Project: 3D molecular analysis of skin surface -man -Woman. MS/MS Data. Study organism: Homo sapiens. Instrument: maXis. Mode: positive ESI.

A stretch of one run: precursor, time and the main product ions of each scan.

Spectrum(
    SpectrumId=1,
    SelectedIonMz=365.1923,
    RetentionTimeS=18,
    peak_list={90.9230: 728, 92.9567: 728, 103.0058: 728, 119.0463: 814, 121.9973: 700, 136.0775: 871, 183.0818: 1000, 203.0499: 985, 258.0065: 700, 328.0620: 728}
)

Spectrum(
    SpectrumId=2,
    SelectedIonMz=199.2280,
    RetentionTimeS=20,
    peak_list={111.0383: 731, 112.0449: 570, 117.0338: 548, 132.0256: 505, 146.0198: 516, 155.0257: 1000, 164.0326: 570, 179.9377: 538, 191.0236: 591, 197.0558: 645}
)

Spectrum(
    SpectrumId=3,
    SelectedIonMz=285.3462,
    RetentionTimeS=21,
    peak_list={107.0636: 636, 152.0574: 1000, 157.1469: 740, 168.0630: 571, 183.1062: 611, 195.1694: 624, 214.0745: 714, 231.0051: 649, 238.9809: 611, 246.9669: 598}
)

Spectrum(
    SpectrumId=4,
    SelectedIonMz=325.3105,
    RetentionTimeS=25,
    peak_list={123.0466: 459, 177.1144: 343, 249.2613: 308, 268.2669: 329, 285.2771: 1000, 286.2749: 527, 303.2926: 466, 308.0479: 315, 311.1287: 363, 323.2546: 336}
)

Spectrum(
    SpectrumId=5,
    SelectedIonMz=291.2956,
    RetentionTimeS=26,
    peak_list={102.0907: 646, 140.1087: 659, 142.1272: 537, 144.1100: 768, 160.1333: 1000, 229.1281: 659, 245.0697: 512, 272.1559: 512, 273.2182: 512, 274.2159: 537}
)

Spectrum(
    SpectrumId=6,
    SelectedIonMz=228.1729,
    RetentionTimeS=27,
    peak_list={128.9502: 775, 151.1469: 562, 166.0867: 1000, 167.0719: 562, 179.8631: 596, 184.9851: 585, 185.9226: 629, 186.9548: 775, 199.0132: 596, 200.0928: 607}
)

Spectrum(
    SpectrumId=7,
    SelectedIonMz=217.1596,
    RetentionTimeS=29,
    peak_list={109.0638: 695, 136.0963: 522, 140.1016: 522, 140.9578: 681, 142.0489: 667, 157.0872: 609, 174.9860: 797, 192.9964: 1000, 199.9546: 695, 215.0277: 753}
)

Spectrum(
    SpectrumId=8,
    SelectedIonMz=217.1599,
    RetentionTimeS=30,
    peak_list={128.9911: 544, 153.1200: 491, 157.0846: 1000, 170.9749: 684, 177.9654: 772, 181.0283: 825, 199.0889: 597, 200.9687: 720, 215.0860: 860, 215.1064: 895}
)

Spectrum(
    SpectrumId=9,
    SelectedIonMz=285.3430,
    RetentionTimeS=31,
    peak_list={99.0582: 841, 103.0746: 746, 105.0801: 889, 125.1314: 746, 155.1059: 746, 188.9544: 746, 228.1142: 730, 233.9601: 1000, 243.2291: 984, 247.0233: 905}
)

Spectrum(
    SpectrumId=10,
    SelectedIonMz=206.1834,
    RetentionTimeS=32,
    peak_list={89.1222: 746, 124.0764: 666, 128.9459: 666, 141.9587: 762, 159.9178: 714, 159.9706: 889, 161.0041: 762, 163.9384: 920, 186.9576: 1000, 188.1266: 920}
)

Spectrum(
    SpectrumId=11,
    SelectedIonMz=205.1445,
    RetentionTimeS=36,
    peak_list={89.9411: 371, 111.0803: 390, 118.0659: 1000, 128.9505: 352, 145.9286: 476, 146.0593: 428, 159.0936: 457, 186.0121: 467, 186.9550: 857, 188.0685: 905}
)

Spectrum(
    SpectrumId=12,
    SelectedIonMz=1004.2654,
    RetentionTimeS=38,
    peak_list={611.4305: 246, 662.9260: 356, 704.0101: 246, 726.3312: 246, 733.8849: 288, 739.3933: 449, 804.8118: 466, 815.8395: 288, 943.9956: 1000, 945.0011: 644}
)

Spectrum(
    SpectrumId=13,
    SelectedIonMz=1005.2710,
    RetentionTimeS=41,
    peak_list={239.0824: 167, 348.8292: 146, 699.6814: 163, 733.0163: 146, 903.4510: 167, 921.9996: 159, 942.8164: 142, 943.9896: 1000, 944.0703: 167, 944.9963: 252}
)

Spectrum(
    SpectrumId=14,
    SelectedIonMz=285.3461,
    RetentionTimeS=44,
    peak_list={129.8922: 854, 135.1162: 742, 149.1331: 597, 159.9807: 726, 173.1568: 839, 200.8982: 597, 205.0596: 742, 229.1220: 709, 251.7807: 1000, 267.1443: 887}
)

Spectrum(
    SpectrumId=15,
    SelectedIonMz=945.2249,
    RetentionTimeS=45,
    peak_list={222.8825: 765, 261.0712: 804, 429.7314: 804, 457.8877: 1000, 466.9627: 686, 503.9299: 706, 624.6518: 882, 678.3575: 686, 773.8655: 823, 856.4265: 647}
)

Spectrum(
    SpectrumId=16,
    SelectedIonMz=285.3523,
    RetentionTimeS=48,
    peak_list={107.0843: 811, 159.1338: 943, 164.9821: 868, 167.1410: 811, 172.8795: 830, 180.9106: 886, 191.1736: 830, 222.8291: 849, 224.8862: 868, 265.2577: 1000}
)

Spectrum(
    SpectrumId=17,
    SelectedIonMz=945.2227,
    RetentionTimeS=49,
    peak_list={399.2457: 783, 412.7360: 783, 497.9625: 587, 567.9706: 717, 617.8525: 848, 660.8931: 674, 706.9161: 587, 735.1192: 674, 830.7222: 1000, 854.3548: 652}
)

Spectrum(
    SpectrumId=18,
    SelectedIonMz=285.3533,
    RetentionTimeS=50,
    peak_list={111.1159: 702, 121.0980: 789, 149.9676: 631, 169.0602: 1000, 194.0010: 772, 223.0963: 772, 238.0007: 842, 254.9826: 824, 266.1526: 666, 283.2696: 719}
)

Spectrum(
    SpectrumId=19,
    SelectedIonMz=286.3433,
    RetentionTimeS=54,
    peak_list={105.1290: 900, 120.0842: 733, 193.9927: 850, 225.0621: 466, 238.0652: 817, 248.9346: 517, 253.0672: 1000, 266.0715: 617, 266.2500: 917, 283.8660: 400}
)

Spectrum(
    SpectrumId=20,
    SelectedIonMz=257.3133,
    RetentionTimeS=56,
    peak_list={100.9964: 816, 107.0843: 959, 117.0877: 898, 172.9762: 918, 210.9306: 918, 211.1242: 898, 223.1291: 837, 232.0315: 857, 239.1564: 1000, 241.1575: 857}
)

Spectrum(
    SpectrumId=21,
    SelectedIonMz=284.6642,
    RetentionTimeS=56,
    peak_list={125.0735: 842, 146.9711: 667, 151.0124: 737, 153.1249: 667, 167.9960: 807, 205.1964: 860, 216.2051: 912, 243.2384: 737, 249.9245: 1000, 277.9270: 930}
)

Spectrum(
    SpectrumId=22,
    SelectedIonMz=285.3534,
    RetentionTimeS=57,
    peak_list={145.1198: 726, 195.1780: 919, 199.1649: 1000, 221.1306: 806, 225.0623: 726, 225.1131: 822, 229.2125: 839, 265.1346: 742, 271.0475: 839, 283.1527: 806}
)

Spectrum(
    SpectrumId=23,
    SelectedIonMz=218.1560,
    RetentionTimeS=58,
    peak_list={130.0079: 755, 130.9989: 898, 172.9595: 898, 177.0112: 674, 177.9310: 592, 183.1037: 755, 186.9850: 816, 187.9276: 775, 198.9666: 1000, 211.0636: 1000}
)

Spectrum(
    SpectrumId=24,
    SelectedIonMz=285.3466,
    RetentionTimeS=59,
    peak_list={146.9760: 840, 148.9922: 880, 150.9806: 820, 183.0983: 880, 219.1967: 800, 223.2392: 780, 247.2455: 860, 248.9096: 740, 257.2531: 740, 283.1420: 1000}
)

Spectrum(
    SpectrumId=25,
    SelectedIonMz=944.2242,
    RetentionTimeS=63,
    peak_list={324.3430: 869, 357.6967: 631, 476.9955: 674, 494.4964: 457, 509.4073: 826, 578.1732: 544, 584.3614: 174, 677.3267: 652, 679.7886: 1000, 701.9415: 783}
)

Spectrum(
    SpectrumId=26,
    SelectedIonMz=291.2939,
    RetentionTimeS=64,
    peak_list={143.0942: 274, 160.1341: 438, 161.1354: 301, 163.0429: 349, 183.0848: 322, 243.0150: 301, 271.0933: 294, 273.2145: 1000, 275.2335: 329, 289.1232: 349}
)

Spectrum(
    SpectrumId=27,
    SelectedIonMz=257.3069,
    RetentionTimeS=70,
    peak_list={133.1046: 807, 157.9612: 904, 166.9753: 807, 183.0228: 807, 201.1852: 884, 201.9600: 1000, 210.9016: 865, 213.0250: 827, 223.0221: 904, 229.2063: 942}
)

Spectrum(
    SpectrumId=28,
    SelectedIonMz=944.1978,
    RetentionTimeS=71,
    peak_list={562.9697: 674, 565.1718: 565, 641.7399: 565, 700.8458: 304, 791.7522: 500, 829.1634: 1000, 832.8228: 957, 852.9367: 522}
)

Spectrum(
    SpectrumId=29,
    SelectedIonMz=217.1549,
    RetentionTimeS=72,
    peak_list={90.9592: 111, 135.1140: 845, 149.0093: 1000, 181.1168: 956}
)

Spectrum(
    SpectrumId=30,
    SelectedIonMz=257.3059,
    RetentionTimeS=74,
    peak_list={125.0958: 776, 128.9731: 793, 139.1141: 776, 142.1224: 1000, 161.1354: 914, 173.1568: 827, 173.9064: 776, 223.0578: 931, 239.1502: 827, 255.1162: 845}
)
